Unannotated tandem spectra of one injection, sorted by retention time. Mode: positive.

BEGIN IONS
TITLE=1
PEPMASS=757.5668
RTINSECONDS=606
87.0444 9
99.0806 27
115.0772 26
117.0937 31
157.1236 100
158.1261 10
166.1329 9
175.1064 8
175.1349 28
177.1273 8
181.9485 7
184.0765 70
185.0776 13
195.1560 8
203.1314 9
206.1462 11
215.1684 33
233.1790 30
234.1844 8
235.1694 9
264.1996 8
273.2130 13
291.2210 14
295.1943 15
389.2930 10
430.2896 8
469.3269 8
701.4926 13
END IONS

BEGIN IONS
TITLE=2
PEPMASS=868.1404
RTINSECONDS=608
87.0460 100
97.0679 18
99.0815 36
100.0877 24
117.0929 64
118.0941 25
145.0867 47
175.1373 53
186.1315 18
200.1237 39
203.1314 100
233.1794 61
261.1744 88
284.7057 23
291.2186 38
319.2162 31
341.1960 19
342.1999 19
349.2715 20
417.2524 25
429.3004 18
515.3249 19
533.3312 31
563.3804 19
649.4111 20
714.5357 20
765.5149 23
864.6050 23
END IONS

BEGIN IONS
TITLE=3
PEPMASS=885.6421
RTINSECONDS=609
87.0458 100
88.0507 33
115.0776 29
117.0943 65
118.0943 30
145.0858 37
158.1307 27
163.0799 20
175.1355 90
176.1412 34
186.1228 41
200.1238 33
203.1306 79
204.1331 41
215.1467 28
216.1664 25
233.1784 78
255.1532 24
261.1747 53
287.1884 29
287.6940 22
291.2223 27
331.2191 25
389.2930 20
515.3199 30
545.3745 20
777.5413 20
876.6401 22
END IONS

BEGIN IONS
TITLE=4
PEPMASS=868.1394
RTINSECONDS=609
87.0461 100
89.0498 11
99.0810 13
115.0763 25
117.0925 57
133.0906 10
145.0882 25
157.1243 17
175.1361 34
200.1231 22
203.1308 99
229.1442 25
233.1798 29
255.1608 12
258.1690 13
261.1744 46
291.2207 19
314.2334 11
319.2163 20
341.1953 11
349.2574 13
350.2657 12
359.2109 14
374.2425 11
417.2483 10
475.2947 10
649.4159 10
707.4702 13
END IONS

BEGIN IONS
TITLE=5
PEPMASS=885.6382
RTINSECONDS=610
52.9889 13
87.0456 38
97.0705 14
115.8659 14
117.0920 100
118.1129 15
145.0905 20
175.1362 75
175.1671 15
200.1267 38
203.1297 76
205.1625 14
229.1457 22
233.1767 51
256.1961 14
273.1838 15
291.2195 24
313.2036 14
316.2213 16
319.2143 18
341.1964 28
359.2094 17
399.2382 15
408.3069 15
475.3172 16
487.3360 15
515.3279 15
533.3392 17
END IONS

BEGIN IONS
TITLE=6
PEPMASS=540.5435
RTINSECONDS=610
88.0732 7
90.0846 8
133.0850 8
161.1362 6
169.1239 6
187.8007 7
228.2323 6
242.2257 6
256.2684 100
257.2720 42
274.2755 9
282.2865 18
283.2743 12
284.2986 17
285.3026 11
302.3130 9
311.2346 8
311.2991 52
311.7504 7
312.3011 35
323.1732 8
340.3240 7
356.1039 7
371.1660 11
468.0823 7
537.5370 9
538.4269 7
540.5441 53
END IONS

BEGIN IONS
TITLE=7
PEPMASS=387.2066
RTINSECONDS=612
105.0728 9
111.0634 9
121.0673 10
121.1060 11
135.9762 8
145.0907 10
166.1203 9
177.1010 8
195.1479 11
207.1091 10
219.1405 9
233.0234 8
278.1877 11
283.1569 12
295.1909 11
299.1493 10
324.2569 8
324.3262 12
325.1668 11
331.6985 10
341.1999 26
345.2487 9
347.3351 9
385.2170 9
385.2590 26
385.2987 14
385.3653 8
387.2025 100
END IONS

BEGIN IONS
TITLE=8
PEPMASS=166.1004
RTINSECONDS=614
69.0037 4
83.0626 13
84.0495 6
88.0920 4
107.0596 11
108.0692 4
124.0893 100
125.0909 7
149.0228 4
END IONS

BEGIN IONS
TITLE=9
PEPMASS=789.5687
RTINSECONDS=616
99.0818 25
102.1148 9
115.0753 28
117.0914 14
157.1243 100
158.1313 16
175.1346 11
177.1250 22
184.0786 23
206.1449 30
215.1683 20
216.1715 10
233.1787 15
235.1695 10
271.2424 9
291.2203 19
295.1892 18
331.2518 11
371.2467 15
429.2879 9
430.2872 11
487.3332 12
527.3700 11
545.3771 13
591.3844 10
661.4705 9
786.5361 10
787.6022 11
END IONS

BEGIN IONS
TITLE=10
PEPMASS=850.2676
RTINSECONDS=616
149.0470 8
167.0580 7
223.0670 25
224.0679 6
225.0498 8
239.0990 7
267.0023 10
281.0562 17
285.0141 22
297.0863 11
298.0876 6
299.0672 35
300.0677 10
301.0665 5
341.0229 16
355.0767 100
356.0761 32
357.0753 17
359.0353 33
360.0362 14
361.0338 8
371.1072 41
372.1088 12
373.0988 8
429.0960 27
430.0962 11
445.1290 14
446.1301 8
END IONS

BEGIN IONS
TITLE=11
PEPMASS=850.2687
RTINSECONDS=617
149.0487 11
167.0582 11
221.0856 6
223.0677 29
224.0670 9
225.0497 9
239.0990 7
267.0038 9
281.0559 19
282.0543 7
285.0172 22
286.0144 8
299.0682 39
300.0681 13
301.0685 7
341.0239 13
342.0270 6
355.0770 100
356.0775 25
357.0758 24
359.0371 35
360.0352 18
371.1071 38
372.1088 10
429.0982 33
430.0992 13
431.0945 7
445.1259 10
END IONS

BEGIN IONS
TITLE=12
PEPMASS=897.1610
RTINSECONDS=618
87.0461 59
88.0537 8
99.0814 8
117.0934 37
145.0888 19
157.1258 19
175.1370 21
200.1270 34
203.1310 100
204.1363 9
229.1446 14
231.1626 8
233.1797 45
261.1747 45
287.1853 12
291.2209 8
319.2183 13
359.2088 9
458.2860 8
475.3094 8
533.3423 8
545.3748 9
591.3803 11
689.4601 11
702.5203 10
707.4675 7
854.6109 7
897.1484 11
END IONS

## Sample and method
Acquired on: maXis
Sample: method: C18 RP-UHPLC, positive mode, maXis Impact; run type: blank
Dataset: Breast Milk metabolomics - Solvent Screen - take 2
Accession: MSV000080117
